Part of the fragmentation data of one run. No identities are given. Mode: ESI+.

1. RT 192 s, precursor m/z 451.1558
[57.930,7]
[66.916,6]
[80.956,8]
[82.987,7]
[112.034,8]
[137.060,252]
[163.038,12]
[167.070,15]
[177.054,9]
[181.049,15]
[183.066,9]
[221.058,10]
[285.111,39]
[348.774,9]
[438.914,9]
[451.156,999]

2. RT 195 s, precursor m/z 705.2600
[50.944,48]
[58.900,40]
[66.932,39]
[72.081,321]
[145.028,251]
[151.040,59]
[161.060,316]
[177.055,999]
[178.058,296]
[193.086,362]
[201.054,98]
[209.080,217]
[250.135,55]
[256.058,69]
[294.084,99]
[313.114,57]
[323.091,349]
[324.095,403]
[325.099,59]
[349.344,59]
[423.164,57]
[439.186,79]
[440.189,321]
[615.237,75]
[624.520,54]

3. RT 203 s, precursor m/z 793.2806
[72.081,56]
[137.023,28]
[145.028,231]
[177.055,979]
[178.057,43]
[231.029,68]
[245.044,34]
[248.129,71]
[265.086,30]
[265.154,74]
[283.096,67]
[309.075,999]
[310.079,82]
[311.091,27]
[327.086,56]
[337.070,67]
[355.081,114]
[397.175,78]
[408.145,32]
[425.171,133]
[601.219,24]

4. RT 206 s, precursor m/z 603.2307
[70.066,27]
[70.935,23]
[91.913,41]
[100.951,25]
[137.060,67]
[145.029,209]
[147.043,39]
[177.054,999]
[178.058,283]
[189.054,31]
[222.869,25]
[265.155,33]
[287.136,831]
[288.139,39]
[451.183,134]
[603.227,258]

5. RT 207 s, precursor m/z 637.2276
[137.060,111]
[145.028,44]
[151.039,39]
[152.920,27]
[175.037,134]
[177.054,196]
[205.047,724]
[239.066,33]
[341.102,52]
[343.904,28]
[355.116,37]
[409.126,38]
[411.142,44]
[425.120,275]
[439.136,44]
[440.143,999]
[441.148,120]
[637.225,659]

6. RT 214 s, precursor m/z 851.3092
[65.899,27]
[108.087,28]
[123.009,29]
[137.059,56]
[175.036,999]
[177.054,156]
[189.052,33]
[205.047,284]
[330.721,36]
[471.159,66]
[804.765,35]
[806.225,40]

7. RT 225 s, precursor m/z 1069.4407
[433.173,999]
[434.176,106]
[461.168,44]
[463.182,37]
[475.184,22]
[659.257,402]
[660.264,64]

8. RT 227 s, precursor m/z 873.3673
[177.055,20]
[433.173,999]
[434.176,141]
[463.183,891]
[464.187,101]

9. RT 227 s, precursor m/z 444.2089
[72.081,37]
[89.107,36]
[117.033,34]
[118.037,22]
[145.028,309]
[146.032,265]
[147.034,111]
[177.054,999]
[178.058,999]
[179.060,676]
[180.062,76]
[248.127,23]
[249.130,38]
[250.133,35]
[265.154,148]
[266.157,227]
[267.160,231]
[268.162,33]

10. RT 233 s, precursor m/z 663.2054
[119.049,76]
[120.057,55]
[145.028,43]
[147.044,999]
[148.047,54]
[163.039,111]
[177.054,165]
[221.081,155]
[291.064,21]
[323.091,538]
[324.095,56]
[589.169,47]

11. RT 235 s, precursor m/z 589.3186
[119.050,23]
[145.028,51]
[147.044,369]
[161.059,13]
[177.055,155]
[221.081,58]
[265.084,26]
[323.091,119]
[324.095,19]
[427.266,80]
[589.319,999]

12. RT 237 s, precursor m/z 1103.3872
[145.028,182]
[163.039,219]
[177.054,999]
[178.058,31]
[265.154,239]
[441.199,128]
[463.185,25]
[521.340,21]

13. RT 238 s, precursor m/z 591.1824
[104.107,101]
[119.049,80]
[137.059,92]
[147.044,999]
[148.047,325]
[151.039,42]
[177.054,99]
[193.050,36]
[221.081,254]
[222.084,203]
[245.045,49]
[246.046,31]
[266.091,33]
[323.092,41]
[324.094,136]
[445.193,24]
[591.183,624]

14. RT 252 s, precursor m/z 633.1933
[72.081,50]
[145.028,202]
[147.043,46]
[177.054,999]
[178.057,50]
[248.128,21]
[265.154,136]
[291.132,65]
[309.075,63]
[323.090,23]
[325.106,42]
[351.087,78]
[367.179,57]
[369.096,47]
[439.185,25]
[633.194,169]

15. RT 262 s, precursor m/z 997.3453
[147.043,173]
[175.037,483]
[177.054,265]
[205.047,999]
[232.072,59]
[254.069,44]
[265.819,46]
[429.149,67]
[460.505,54]
[631.221,53]
[634.697,54]
[935.723,53]
[973.652,58]

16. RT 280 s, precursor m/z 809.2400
[119.049,82]
[120.057,62]
[147.044,999]
[148.047,49]
[221.081,240]
[291.064,26]
[323.091,229]
[324.095,21]

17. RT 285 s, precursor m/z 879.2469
[80.934,22]
[104.906,21]
[109.028,35]
[127.039,45]
[145.028,251]
[147.044,364]
[169.050,45]
[177.013,21]
[177.055,999]
[197.234,21]
[221.081,182]
[251.091,302]
[265.156,25]
[273.074,45]
[291.085,32]
[298.830,21]
[351.087,49]
[439.187,36]
[742.864,25]
[879.259,35]

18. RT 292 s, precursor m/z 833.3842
[118.872,39]
[119.048,40]
[126.152,40]
[140.068,35]
[145.028,189]
[147.044,79]
[177.054,999]
[178.057,150]
[211.111,42]
[213.128,417]
[214.131,38]
[265.154,355]
[356.923,36]
[441.200,85]

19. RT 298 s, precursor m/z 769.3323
[67.035,53]
[119.049,75]
[137.060,999]
[144.901,52]
[145.028,223]
[147.044,696]
[149.059,102]
[175.075,114]
[177.054,954]
[196.100,47]
[294.209,51]
[311.127,89]
[329.136,114]
[655.735,66]

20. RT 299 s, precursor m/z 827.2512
[84.064,23]
[119.050,37]
[147.044,999]
[148.048,151]
[177.055,58]
[205.047,666]
[221.081,363]
[222.085,64]
[323.091,34]
[349.069,247]
[350.075,235]
[350.116,31]
[351.086,199]
[431.814,31]
[457.144,37]
[593.461,32]
[640.610,33]

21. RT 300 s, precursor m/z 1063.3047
[65.997,51]
[72.961,62]
[109.028,70]
[133.049,61]
[137.060,342]
[140.068,93]
[145.028,302]
[147.044,126]
[149.021,93]
[169.049,81]
[177.054,999]
[194.105,67]
[199.036,263]
[201.054,126]
[305.081,149]
[329.084,92]
[337.104,112]
[343.078,376]
[521.142,280]
[654.580,76]
[755.522,83]
[795.923,85]

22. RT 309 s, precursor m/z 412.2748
[138.038,17]
[147.044,52]
[177.054,22]
[197.795,13]
[198.969,14]
[222.825,13]
[245.119,15]
[271.097,13]
[281.170,18]
[307.121,190]
[325.132,237]
[326.007,15]
[330.137,49]
[348.146,46]
[366.159,22]
[412.275,999]

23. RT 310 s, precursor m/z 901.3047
[105.070,56]
[107.049,40]
[119.049,148]
[133.065,326]
[139.111,28]
[147.044,999]
[148.048,51]
[157.065,67]
[167.070,240]
[173.059,56]
[175.039,121]
[180.077,114]
[181.085,28]
[194.121,32]
[201.054,67]
[223.060,339]
[319.095,33]
[325.106,65]
[337.111,42]
[351.123,105]
[355.118,66]
[383.149,277]
[398.804,30]
[672.592,44]

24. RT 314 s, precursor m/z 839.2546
[55.986,24]
[93.963,33]
[119.049,163]
[145.028,290]
[147.044,999]
[159.847,32]
[177.054,638]
[186.056,33]
[205.048,56]
[208.108,33]
[221.080,66]
[351.085,67]
[400.473,35]
[499.344,32]
[526.018,29]
[579.940,31]
[617.753,36]

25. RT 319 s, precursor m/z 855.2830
[103.054,132]
[105.070,42]
[119.049,41]
[131.049,999]
[132.052,31]
[147.044,509]
[161.060,107]
[163.075,204]
[175.036,122]
[177.055,28]
[179.070,41]
[189.053,30]
[205.046,34]
[207.065,259]
[296.716,22]
[351.121,31]
[812.352,21]

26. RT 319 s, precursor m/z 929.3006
[61.939,41]
[99.899,41]
[132.082,53]
[137.060,450]
[147.044,999]
[161.059,101]
[167.070,428]
[177.055,97]
[184.048,77]
[193.086,58]
[215.068,401]
[219.065,500]
[247.175,45]
[324.096,76]
[334.116,107]
[355.115,466]
[378.107,100]
[394.378,49]

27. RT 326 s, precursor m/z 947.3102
[105.070,229]
[115.054,22]
[119.049,42]
[133.065,330]
[147.044,361]
[151.075,30]
[161.060,999]
[162.063,39]
[175.036,67]
[177.054,55]
[179.070,49]
[189.052,62]
[191.070,119]
[193.086,209]
[205.047,133]
[207.065,277]
[215.067,38]
[380.122,21]
[429.150,22]

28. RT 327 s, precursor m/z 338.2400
[145.028,359]
[177.055,999]
[307.097,212]

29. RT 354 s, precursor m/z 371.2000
[147.044,163]
[181.050,51]
[317.209,20]
[335.219,999]
[336.222,124]
[371.196,782]

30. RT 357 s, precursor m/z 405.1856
[53.999,25]
[59.065,29]
[62.982,288]
[64.893,30]
[92.123,36]
[132.987,864]
[271.200,270]
[299.195,77]
[301.174,999]
[302.177,63]
[315.189,45]
[348.419,36]
[405.183,438]

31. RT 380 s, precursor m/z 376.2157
[317.179,368]
[318.183,29]
[332.139,21]
[334.154,155]
[335.153,87]
[335.188,999]
[335.218,40]
[336.192,87]
[353.200,200]

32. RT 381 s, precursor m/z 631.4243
[317.178,410]
[318.182,31]
[335.189,999]
[336.192,87]
[353.200,183]
[358.205,44]

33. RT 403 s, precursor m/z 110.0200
[67.054,45]
[69.045,39]
[72.937,36]
[77.999,94]
[86.006,36]
[87.004,999]
[88.004,48]
[90.948,30]
[93.045,22]
[96.009,105]
[97.009,25]

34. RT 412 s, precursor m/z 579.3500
[156.085,69]
[184.839,73]
[245.063,117]
[579.349,999]

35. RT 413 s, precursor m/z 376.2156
[56.965,31]
[69.070,100]
[83.086,26]
[213.080,225]
[229.074,111]
[231.090,152]
[241.074,29]
[249.164,53]
[250.170,28]
[251.179,61]
[317.179,82]
[323.188,30]
[335.189,999]
[336.193,101]
[353.200,729]
[354.204,78]
[371.210,27]
[376.215,55]

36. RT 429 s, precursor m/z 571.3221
[112.991,49]
[131.001,62]
[158.997,50]
[173.012,187]
[177.007,32]
[191.023,100]
[201.007,37]
[219.017,37]
[349.241,999]
[350.243,63]
[367.252,660]
[368.255,76]
[385.263,69]
[390.266,62]
[409.263,39]
[451.274,105]
[485.302,31]
[571.322,459]

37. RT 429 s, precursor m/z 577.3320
[104.992,436]
[147.003,27]
[166.890,16]
[207.024,86]
[245.063,26]
[325.839,17]
[355.259,146]
[373.269,214]
[415.279,234]
[416.286,21]
[445.291,21]
[492.945,21]
[577.332,999]

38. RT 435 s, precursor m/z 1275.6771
[98.975,21]
[131.002,24]
[158.996,35]
[173.012,241]
[177.007,20]
[191.023,103]
[201.006,86]
[219.018,63]
[261.029,21]
[349.241,999]
[350.246,69]
[367.252,779]
[368.255,69]
[385.262,78]
[409.262,64]
[451.272,113]
[571.315,707]
[572.316,99]
[657.322,61]

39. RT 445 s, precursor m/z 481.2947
[78.068,52]
[225.149,57]
[355.224,394]
[481.291,999]

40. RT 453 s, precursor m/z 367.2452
[53.279,16]
[62.539,21]
[68.244,18]
[85.325,21]
[123.340,20]
[135.400,22]
[201.148,112]
[367.245,999]

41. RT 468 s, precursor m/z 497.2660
[55.038,32]
[57.935,27]
[89.060,34]
[347.702,39]
[497.265,999]

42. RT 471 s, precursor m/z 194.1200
[58.066,184]
[70.942,21]
[71.952,105]
[107.049,18]
[111.968,210]
[112.967,77]
[112.978,40]
[129.979,91]
[130.966,59]
[130.977,40]
[130.989,34]
[135.044,597]
[135.092,21]
[136.047,17]
[148.977,73]
[152.081,18]
[194.117,999]

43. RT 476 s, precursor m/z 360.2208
[73.672,55]
[96.649,59]
[224.337,74]
[319.194,999]
[337.205,799]

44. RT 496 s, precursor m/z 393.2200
[69.070,28]
[72.937,20]
[80.948,22]
[243.165,21]
[307.134,197]
[309.150,327]
[311.167,160]
[325.146,21]
[327.160,204]
[329.177,999]
[330.181,100]
[347.188,411]
[352.193,81]

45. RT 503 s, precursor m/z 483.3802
[196.090,58]
[464.813,65]
[483.381,999]

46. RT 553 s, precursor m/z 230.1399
[148.087,145]
[188.117,64]
[189.114,106]
[230.142,999]

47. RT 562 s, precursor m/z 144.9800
[62.929,199]
[103.956,100]
[121.966,999]
[144.982,50]

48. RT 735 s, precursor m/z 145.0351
[62.929,99]
[78.997,24]
[84.960,242]
[97.008,92]
[99.044,58]
[102.970,53]
[103.955,46]
[104.008,23]
[121.966,492]
[122.019,999]
[145.035,30]

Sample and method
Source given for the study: C57BL/6N
MS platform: Q Exactive
Preparation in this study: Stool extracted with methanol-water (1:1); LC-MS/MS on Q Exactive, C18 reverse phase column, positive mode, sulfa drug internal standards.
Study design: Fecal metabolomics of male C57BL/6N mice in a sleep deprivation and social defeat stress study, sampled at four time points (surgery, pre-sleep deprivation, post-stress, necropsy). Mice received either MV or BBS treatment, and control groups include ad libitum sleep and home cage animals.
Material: rodent bedding
Method: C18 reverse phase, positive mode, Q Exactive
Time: necropsy
Latitude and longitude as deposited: 42.06 N, 87.67 W
Extract: methanol-water (1:1)
Project: ONR Primary - Stool
Tags: sleep, GNPS, ONR, Stool, Metabolomics
MassIVE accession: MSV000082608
